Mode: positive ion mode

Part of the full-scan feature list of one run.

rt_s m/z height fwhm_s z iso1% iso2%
995 601.544 4.1e1 6 - - -
995 631.598 3.5e1 7 - - -
995 487.367 2.3e1 5 - - -
995 701.652 2.2e1 4 - - -
995 399.315 2.2e1 6 - - -
995 568.471 2.1e1 4 - - -
995 640.684 1.6e1 5 - - -
995 485.493 9.1e0 6 - - -
996 538.530 5.2e1 4 - - -
996 680.680 4.9e1 4 - - -
996 617.581 4.7e1 9 - - -
996 621.603 4.5e1 5 - - -
996 615.558 4.4e1 6 - - -
996 587.519 4.2e1 4 - - -
996 575.526 3.9e1 4 - - -
996 567.579 3.6e1 5 - - -
996 571.500 3.3e1 5 - - -
996 532.483 2.9e1 5 - - -
996 553.554 3.9e1 5 - - -
996 585.513 2.3e1 5 - - -
996 708.544 2.3e1 4 - - -
996 102.096 2.2e1 4 - - -
996 491.434 1.8e1 4 - - -
997 619.599 5.4e1 14 - - -
997 595.602 5.4e1 4 - - -
997 551.537 4.5e1 12 - - -
997 529.441 3.2e1 4 - - -
997 659.624 3.1e1 10 - - -
997 740.699 1.9e1 3 - - -
997 480.439 1.8e1 3 - - -
997 694.684 4.1e1 5 - - -
997 661.636 3.6e1 8 - - -
997 598.539 3.4e1 5 - - -
997 331.211 1.1e1 7 - - -
998 568.581 5.8e1 7 - - -
998 574.527 4.8e1 19 - - -
998 554.560 4.4e1 3 - - -
998 710.667 3.4e1 5 - - -
998 613.529 2.8e1 3 - - -
998 609.612 5.0e1 9 - - -
